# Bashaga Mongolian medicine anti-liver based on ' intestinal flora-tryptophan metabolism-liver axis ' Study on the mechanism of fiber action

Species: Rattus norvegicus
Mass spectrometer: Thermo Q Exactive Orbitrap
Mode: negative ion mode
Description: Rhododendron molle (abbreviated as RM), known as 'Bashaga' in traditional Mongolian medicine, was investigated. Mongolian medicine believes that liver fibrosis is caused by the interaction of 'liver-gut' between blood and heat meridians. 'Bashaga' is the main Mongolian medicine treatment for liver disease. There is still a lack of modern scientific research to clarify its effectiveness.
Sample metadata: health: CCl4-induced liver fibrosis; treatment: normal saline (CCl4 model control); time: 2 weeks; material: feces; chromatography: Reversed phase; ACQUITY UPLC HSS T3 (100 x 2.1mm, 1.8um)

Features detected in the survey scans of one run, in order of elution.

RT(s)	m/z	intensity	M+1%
224	136.8620	1.4e5	-
224	550.2235	1.4e5	-
224	407.3006	1.3e5	-
224	605.2984	1.2e5	-
224	517.3011	1.2e5	-
224	457.1905	1.1e5	-
224	585.1893	1.1e5	-
224	450.2348	1.1e5	-
224	228.0747	1.1e5	-
224	371.2075	8.6e4	-
224	415.2339	6.6e4	-
224	367.1760	5.6e4	-
226	375.2754	3.7e5	-
226	631.2759	3.7e5	-
226	363.2386	2.9e5	-
226	479.3016	2.9e5	42
226	267.1602	2.7e5	-
226	353.2336	2.6e5	-
226	323.1248	2.4e5	-
226	509.3123	2.2e5	37
226	541.2456	2.2e5	-
226	505.3175	2.1e5	-
226	627.2082	2.0e5	-
226	429.2520	2.0e5	-
226	371.2440	1.9e5	-
226	255.1601	1.9e5	-
226	523.3275	1.8e5	-
226	477.2858	1.5e5	36
226	385.1690	1.2e5	-
226	525.3435	1.2e5	-
226	493.3175	1.1e5	-
226	491.3019	1.1e5	-
226	498.2833	1.1e5	-
226	433.2593	1.0e5	-
226	183.1019	1.0e5	-
226	379.2491	9.1e4	-
226	527.2686	8.8e4	-
226	521.3328	7.9e4	-
226	413.2180	7.8e4	-
226	323.1867	7.4e4	-
226	427.1796	6.0e4	-
226	311.1865	5.7e4	-
226	401.2005	5.2e4	-
228	134.8639	2.9e5	-
228	144.0444	1.8e5	-
228	453.9685	1.1e5	-
228	185.8649	1.0e5	-
228	436.2557	9.5e4	-
228	419.3128	8.0e4	-
230	373.2596	3.3e5	24
230	377.2812	3.2e5	-
230	877.3666	3.0e5	-
230	607.3138	2.8e5	-
230	106.0398	2.8e5	-
230	269.1759	2.6e5	-
230	139.1118	2.5e5	-
230	401.2545	2.3e5	-
230	413.2573	2.2e5	-
230	551.2688	2.1e5	-
230	257.0819	2.1e5	-
230	463.3067	1.8e5	-
230	558.3105	1.4e5	-
230	521.3117	1.3e5	-
230	122.0348	1.2e5	-
230	295.1551	1.1e5	-
230	159.8777	1.1e5	-
230	469.2641	1.1e5	-
230	145.8611	1.1e5	-
230	111.0188	9.1e4	-
230	395.2440	8.7e4	-
230	161.8748	7.3e4	-
230	127.0137	7.3e4	-
230	355.2128	7.0e4	-
230	453.2622	6.7e4	-
230	373.2234	6.4e4	-
230	811.3164	5.7e4	-
230	351.1815	5.4e4	-
233	643.2397	3.8e5	41
233	615.2341	3.7e5	30
233	583.2949	2.5e5	-
233	613.2289	2.3e5	-
233	239.0922	2.2e5	-
233	393.2284	2.0e5	-
233	499.2930	2.0e5	-
233	347.1509	1.7e5	-
233	503.3018	1.5e5	-
233	553.2087	1.4e5	-
233	403.2494	1.3e5	-
233	555.2986	1.1e5	-
233	393.2648	8.7e4	-
233	325.1657	8.6e4	-
233	489.2864	7.7e4	-
233	335.1865	5.3e4	-
235	213.1127	1.2e5	-
237	486.2712	6.5e4	-
237	466.2664	6.2e4	-
237	491.2633	4.6e4	-
239	511.3277	3.5e5	28
239	514.2843	3.3e5	-
239	535.3281	1.4e5	28
239	599.2496	1.4e5	-
239	583.2186	1.3e5	-
239	399.1479	1.1e5	-
239	449.2542	9.0e4	-
239	467.2317	7.8e4	-
239	359.2805	6.4e4	-
239	401.2333	6.2e4	-
239	138.0186	5.9e4	-
239	251.1286	5.7e4	-
239	424.7835	3.3e4	-
239	420.2471	3.2e4	-
239	425.2546	2.9e4	-
239	259.1816	2.5e4	-
239	365.1635	2.2e4	-
241	464.2191	1.6e5	-
241	293.1396	1.5e5	-
241	473.3271	1.5e5	-
241	473.0725	1.4e5	-
241	569.2395	1.4e5	-
241	359.1143	1.4e5	-
241	641.2235	8.9e4	-
241	429.1947	8.6e4	-
241	435.2747	8.5e4	-
241	371.1897	8.4e4	-
241	551.3591	7.6e4	-
241	501.2854	6.6e4	-
241	315.6288	4.3e4	-
241	394.2318	2.9e4	-
241	352.2213	2.3e4	-
246	517.0988	2.1e5	-
246	244.0435	1.9e5	-
246	553.3196	1.8e5	27
246	503.3381	1.7e5	-
246	425.3022	1.3e5	-
246	429.3331	1.3e5	-
246	316.1168	1.0e5	36
246	361.2862	1.0e5	-
246	193.0991	5.1e4	-
246	417.2495	2.8e4	-
248	813.4638	2.1e5	-
248	355.2491	1.2e5	-
248	367.2491	1.1e5	-
248	403.1400	8.4e4	-
248	497.3485	7.7e4	-
248	473.2567	3.7e4	-
250	343.1187	3.6e5	-
250	293.1067	1.5e5	-
250	347.1864	1.2e5	-
250	445.1140	7.8e4	-
250	374.1050	6.2e4	-
250	179.0706	6.2e4	-
250	357.2283	6.1e4	-
250	473.2754	4.1e4	-
250	807.2846	3.9e4	-
250	447.2755	3.7e4	-
250	163.0614	3.7e4	-
250	213.8826	3.3e4	-
250	370.2317	3.1e4	-
252	581.2788	3.2e5	37
252	183.1382	1.5e5	-
252	345.1355	1.0e5	-
252	237.1127	5.5e4	-
252	122.0235	4.3e4	-
252	514.3463	3.7e4	-
252	132.0555	3.5e4	-
254	401.9286	3.7e5	-
254	265.1444	2.8e5	-
254	327.1238	2.6e5	-
254	517.3172	2.3e5	31
254	323.1863	2.0e5	-
254	299.0561	1.9e5	-
254	293.1396	1.6e5	-
254	549.3433	1.1e5	-
254	487.2375	8.3e4	-
254	414.2321	7.8e4	-
254	387.1466	4.4e4	-
254	545.2782	3.8e4	-
254	163.0390	3.0e4	-
257	553.2107	9.6e4	-
257	115.0388	6.1e4	-
257	627.2438	4.7e4	-
259	465.3219	3.7e5	29
259	451.2702	3.0e5	-
259	503.3014	2.8e5	22
259	565.2477	2.6e5	-
259	373.1689	2.2e5	19
259	491.1197	2.1e5	-
259	611.2131	1.8e5	-
259	501.3224	1.6e5	30
259	435.2868	9.2e4	-
259	415.0667	8.8e4	-
259	525.2892	5.8e4	-
259	278.6064	5.3e4	-
259	439.1794	4.5e4	-
259	123.0075	4.2e4	-
259	519.2959	4.1e4	-
261	941.5101	3.9e5	55
261	459.0933	9.8e4	-
261	403.2699	8.4e4	-
261	459.2750	6.8e4	-
261	417.2645	5.3e4	-
261	257.1757	4.5e4	-
261	381.1740	2.5e4	-
261	429.2495	1.5e4	-
263	565.2833	2.9e5	29
263	287.2227	2.4e5	-
263	597.2340	9.5e4	-
263	793.3024	5.1e4	-
263	419.2802	4.5e4	-
263	467.2110	3.9e4	-
263	464.3101	3.5e4	-
263	151.0390	3.3e4	-
263	539.3585	2.9e4	-
263	381.2280	2.7e4	-
263	441.1947	2.7e4	-
263	557.3132	2.3e4	-
263	523.3637	2.0e4	-
265	329.0691	3.3e5	-
265	341.1969	1.9e5	16
265	675.3062	1.6e5	39
265	211.1334	1.5e5	-
265	369.0912	1.4e5	-
265	861.2448	1.3e5	-
265	356.0063	1.3e5	-
265	581.2025	1.1e5	-
265	321.1708	1.1e5	-
265	500.2977	8.9e4	-
265	685.2539	7.4e4	-
265	350.2056	6.7e4	-
265	316.7390	6.4e4	-
265	280.6118	5.3e4	-
265	501.3040	4.8e4	-
265	529.2835	4.3e4	-
268	526.3206	2.1e5	51
268	359.2804	2.1e5	22
268	221.0814	2.0e5	-
268	379.2126	1.9e5	-
268	473.2910	1.4e5	31
268	224.8030	1.4e5	-
268	369.1377	1.2e5	-
268	325.2020	1.1e5	-
268	299.1862	1.1e5	-
268	177.0912	1.0e5	-
268	399.2370	8.7e4	-
268	286.6221	7.2e4	31
268	535.2733	6.6e4	-
268	394.2443	5.5e4	-
268	335.2229	5.4e4	-
268	537.2524	4.6e4	-
268	375.2175	3.5e4	-
268	421.2231	2.8e4	-
268	419.1725	2.7e4	-
268	416.2268	2.7e4	-
268	483.2059	2.7e4	-
270	409.1723	3.2e5	-
270	551.3041	2.1e5	-
270	287.0924	8.1e4	-
270	397.1682	7.3e4	-
270	279.7965	5.0e4	-
270	239.1287	4.3e4	-
270	593.3339	4.1e4	-
270	318.7371	1.9e4	-
272	343.1187	1.3e5	-
272	361.2022	8.6e4	-
272	280.6218	5.8e4	-
272	163.9125	2.1e4	-
274	855.4739	2.4e5	50
274	911.5002	2.3e5	56
274	485.2912	1.6e5	36
274	872.4630	6.0e4	-
274	515.3018	5.8e4	-
274	213.1126	5.0e4	-
274	413.2001	3.3e4	-
274	553.3742	2.4e4	-
276	353.2334	2.0e5	17
276	521.3483	1.7e5	-
276	293.1397	1.3e5	-
276	377.2332	9.5e4	-
276	146.9603	7.6e4	-
276	415.2343	5.7e4	-
276	229.9155	5.2e4	-
276	523.2733	4.9e4	-
276	339.2175	4.8e4	-
276	281.1233	4.2e4	-
276	567.2235	3.5e4	-
276	145.9406	3.5e4	-
276	138.0184	3.3e4	-
276	385.1679	3.2e4	-
276	531.2975	3.2e4	-
276	372.2474	3.1e4	-
276	515.3222	2.9e4	-
276	192.9282	2.5e4	-
278	253.1443	3.1e5	16
278	126.9038	2.1e5	-
278	795.4524	2.0e5	-
278	429.2642	1.8e5	-
278	191.9455	1.8e5	-
278	504.3418	1.7e5	-
278	539.3047	1.4e5	-
278	323.1534	1.1e5	-
278	226.8007	9.7e4	-
278	285.2071	8.9e4	-
278	337.2021	8.5e4	-
278	343.2125	8.0e4	-
278	333.2071	7.5e4	-
278	241.1443	7.1e4	-
278	465.2859	5.1e4	-
278	570.3181	4.9e4	-
278	479.3381	4.4e4	-
278	279.1602	3.6e4	-
278	239.7601	3.3e4	-
278	491.2783	3.3e4	-
278	326.2057	2.3e4	-
278	407.2439	2.3e4	-
278	413.2545	1.9e4	-
281	399.1845	1.7e5	-
281	498.2898	1.2e5	-
281	477.3223	1.2e5	35
281	225.9261	1.1e5	-
281	289.7436	1.0e5	-
281	207.8360	7.9e4	-
281	331.1553	7.7e4	-
281	611.3446	6.7e4	-
281	362.7143	6.6e4	-
281	509.3478	4.3e4	-
281	543.2622	3.9e4	-
281	395.2077	2.8e4	-
281	493.3532	2.7e4	-
281	155.8959	2.1e4	-
283	509.1450	3.0e5	28
283	291.1238	1.9e5	-
283	225.0552	1.3e5	-
283	307.1187	1.2e5	-
283	287.7465	1.1e5	-
283	449.1851	9.3e4	-
283	360.7146	8.7e4	-
283	471.2758	8.5e4	-
283	306.8157	5.8e4	-
283	134.0460	4.8e4	-
283	197.7993	4.8e4	-
283	498.2500	4.6e4	-
283	327.8576	3.4e4	-
283	243.7548	3.4e4	-
283	431.2435	3.3e4	-
283	429.1574	1.4e4	-
285	579.2629	1.4e5	-
285	571.3266	2.5e4	-
287	553.3201	3.1e5	37
287	381.9598	2.5e5	-
287	383.9568	2.4e5	-
287	313.2384	2.0e5	-
287	471.2419	1.3e5	-
287	327.1813	1.2e5	-
287	221.1178	1.2e5	-
287	499.3068	8.8e4	-
287	385.2054	8.6e4	-
287	497.3485	7.9e4	-
287	227.1284	7.7e4	-
287	385.9536	5.6e4	-
287	199.0967	3.8e4	-
289	524.3050	3.1e5	34
289	457.2832	1.4e5	-
289	433.2593	1.1e5	-
289	357.2647	6.9e4	-
289	491.3382	6.7e4	-
289	807.3224	6.3e4	-
289	469.2262	5.6e4	-
289	292.6222	5.6e4	-
289	376.2161	5.0e4	-
289	137.0344	4.9e4	-
289	431.2653	4.4e4	-
289	359.2076	3.5e4	-
289	265.1444	3.4e4	-
292	591.3185	2.4e5	28
292	357.1741	1.9e5	-
292	280.1243	1.7e5	26
292	387.2539	1.3e5	-
292	541.3149	8.8e4	41
292	507.3327	7.1e4	-
292	177.0912	7.0e4	-
292	511.2731	6.9e4	-
292	435.2753	6.8e4	-
292	619.2567	6.6e4	-
292	315.1273	4.7e4	27
292	163.0614	4.1e4	-
292	527.2675	4.1e4	-
292	527.3042	4.0e4	-
292	529.3380	3.5e4	-
292	232.8583	2.9e4	-
292	237.0612	2.9e4	-
292	113.0231	2.6e4	-
292	192.9582	1.5e4	-
292	122.8952	1.4e4	-
292	555.2636	1.2e4	-
294	498.2894	3.5e5	37
294	656.3299	2.6e5	-
294	487.3065	2.1e5	-
294	475.3065	1.6e5	27
294	285.1260	1.2e5	-
294	389.2697	1.1e5	-
